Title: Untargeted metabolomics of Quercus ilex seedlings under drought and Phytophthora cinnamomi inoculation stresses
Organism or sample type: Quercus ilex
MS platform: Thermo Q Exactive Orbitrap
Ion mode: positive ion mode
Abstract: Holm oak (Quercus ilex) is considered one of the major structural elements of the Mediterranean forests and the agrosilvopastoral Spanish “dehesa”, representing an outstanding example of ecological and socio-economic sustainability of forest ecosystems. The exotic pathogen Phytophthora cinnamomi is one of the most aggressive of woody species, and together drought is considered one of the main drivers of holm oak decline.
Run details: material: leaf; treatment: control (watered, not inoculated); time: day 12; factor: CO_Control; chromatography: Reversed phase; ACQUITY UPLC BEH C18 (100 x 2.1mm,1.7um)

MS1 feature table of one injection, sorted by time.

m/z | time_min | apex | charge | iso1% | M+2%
173.0285 | 4.11 | 4.7e6 | - | - | -
134.9962 | 4.11 | 4.0e6 | - | - | -
731.1596 | 4.11 | 2.2e6 | 1 | 39 | 11
137.0959 | 4.11 | 1.4e6 | 1 | 11 | -
165.0907 | 4.11 | 3.2e6 | 1 | 10 | -
349.0910 | 4.11 | 2.7e6 | 1 | 19 | -
375.1256 | 4.11 | 1.7e6 | 1 | 16 | -
360.1436 | 4.12 | 7.7e6 | - | - | -
387.1620 | 4.12 | 2.7e6 | 1 | 20 | -
551.1724 | 4.12 | 1.5e6 | - | - | -
140.0703 | 4.13 | 2.9e6 | 1 | 8 | -
225.1093 | 4.13 | 1.8e6 | 1 | 11 | -
324.1050 | 4.14 | 1.3e7 | 1 | 14 | 2
319.1495 | 4.14 | 4.5e6 | 1 | 12 | -
185.0779 | 4.14 | 3.8e6 | 1 | 8 | -
182.0809 | 4.14 | 3.8e6 | 1 | 10 | -
449.1622 | 4.14 | 3.2e6 | 1 | 19 | -
347.1806 | 4.14 | 1.9e6 | 1 | 17 | -
318.1543 | 4.14 | 1.5e6 | - | - | -
501.1570 | 4.14 | 2.8e6 | 1 | 23 | -
479.1727 | 4.14 | 2.6e6 | 1 | 22 | -
398.2015 | 4.15 | 7.7e6 | 1 | 19 | 3
481.1671 | 4.15 | 3.6e6 | 1 | 22 | -
476.2118 | 4.15 | 1.7e6 | 1 | 23 | -
197.0806 | 4.15 | 1.2e7 | 1 | 10 | -
219.0624 | 4.15 | 5.2e6 | 1 | 10 | -
156.1017 | 4.15 | 3.3e6 | 1 | 11 | -
381.1149 | 4.15 | 3.2e6 | 1 | 16 | -
376.1595 | 4.15 | 1.8e6 | 1 | 18 | -
365.1200 | 4.16 | 3.2e6 | 1 | 16 | -
360.1646 | 4.16 | 2.8e6 | 1 | 17 | -
375.1068 | 4.16 | 1.5e6 | - | - | -
627.1546 | 4.16 | 1.4e6 | 1 | 32 | -
371.1670 | 4.16 | 5.6e6 | 1 | 16 | -
366.2117 | 4.16 | 1.4e6 | 1 | 16 | -
123.0438 | 4.17 | 2.5e6 | 1 | 9 | -
340.1961 | 4.17 | 7.9e6 | 1 | 15 | -
295.1383 | 4.17 | 4.5e6 | 1 | 13 | -
611.2513 | 4.17 | 1.8e6 | 1 | 24 | -
333.0942 | 4.17 | 1.4e6 | 1 | 15 | -
265.1042 | 4.18 | 2.3e6 | 1 | 16 | -
147.0437 | 4.18 | 2.2e6 | 1 | 12 | -
243.1223 | 4.18 | 2.4e6 | 1 | 13 | -
419.1152 | 4.19 | 3.0e6 | 1 | 17 | -
289.0702 | 4.20 | 1.2e7 | 1 | 17 | -
385.2802 | 4.20 | 6.2e6 | 1 | 19 | -
365.0990 | 4.20 | 4.3e6 | 1 | 17 | -
601.1306 | 4.20 | 4.8e6 | 1 | 34 | 9
389.1774 | 4.20 | 2.3e6 | 1 | 16 | -
339.2750 | 4.20 | 2.3e6 | 1 | 17 | -
372.1434 | 4.21 | 4.1e6 | 1 | 30 | -
577.1330 | 4.21 | 1.8e6 | 1 | 42 | -
405.1360 | 4.22 | 6.3e6 | 1 | 17 | -
385.1461 | 4.22 | 3.2e6 | 1 | 16 | -
325.0468 | 4.22 | 1.6e6 | 1 | 14 | 30
411.1254 | 4.22 | 1.6e6 | 1 | 21 | -
227.1248 | 4.23 | 3.1e6 | 1 | 10 | -
425.0834 | 4.23 | 2.3e6 | 1 | 19 | -
531.2037 | 4.23 | 1.9e6 | 1 | 24 | -
345.1542 | 4.23 | 1.6e6 | 1 | 18 | -
363.1432 | 4.24 | 1.1e7 | 1 | 20 | -
565.1882 | 4.24 | 1.0e7 | 1 | 29 | 6
163.0750 | 4.24 | 8.7e6 | 1 | 11 | -
487.2012 | 4.24 | 7.6e6 | 1 | 22 | 4
131.0489 | 4.24 | 4.8e6 | 1 | 10 | -
504.2278 | 4.24 | 3.3e6 | 1 | 24 | -
519.2039 | 4.24 | 3.0e6 | 1 | 22 | -
560.2328 | 4.24 | 2.4e6 | 1 | 28 | -
225.0753 | 4.24 | 2.0e6 | 1 | 13 | -
381.1535 | 4.24 | 1.5e6 | 1 | 19 | -
263.0777 | 4.24 | 1.4e6 | 2 | 22 | -
193.0859 | 4.25 | 3.1e6 | 1 | 13 | -
393.1535 | 4.25 | 2.7e6 | 1 | 22 | -
595.1985 | 4.25 | 2.5e6 | 1 | 29 | -
237.0729 | 4.25 | 1.5e6 | - | - | -
129.0543 | 4.25 | 3.1e6 | - | - | -
134.9962 | 4.26 | 4.0e6 | - | - | -
213.1118 | 4.26 | 3.5e6 | 1 | 10 | -
397.1462 | 4.26 | 3.4e6 | 1 | 16 | 18
449.1621 | 4.26 | 2.8e6 | - | - | -
497.1619 | 4.26 | 1.9e6 | 1 | 26 | -
521.1832 | 4.27 | 4.1e6 | 1 | 21 | -
227.0910 | 4.27 | 4.0e6 | 1 | 11 | -
313.0677 | 4.27 | 3.8e6 | 1 | 17 | -
193.0830 | 4.27 | 2.4e6 | - | - | -
389.1776 | 4.28 | 6.0e6 | 1 | 15 | -
411.1254 | 4.28 | 3.4e6 | 1 | 18 | -
379.1380 | 4.28 | 1.7e6 | 1 | 22 | -
205.1431 | 4.28 | 1.5e6 | - | - | -
312.1648 | 4.29 | 7.7e6 | 1 | 13 | 3
481.1671 | 4.29 | 3.9e6 | 1 | 24 | -
171.0986 | 4.29 | 2.0e6 | - | - | -
476.2118 | 4.29 | 2.0e6 | 1 | 24 | -
427.1931 | 4.29 | 1.7e6 | 1 | 18 | -
340.1961 | 4.29 | 1.4e6 | 1 | 17 | -
223.0936 | 4.29 | 4.0e6 | 1 | 11 | -
263.1022 | 4.29 | 2.3e6 | 1 | 14 | -
185.1170 | 4.30 | 9.1e6 | 1 | 11 | -
167.1064 | 4.30 | 2.9e6 | 1 | 13 | -
453.1360 | 4.30 | 2.3e6 | 1 | 18 | -
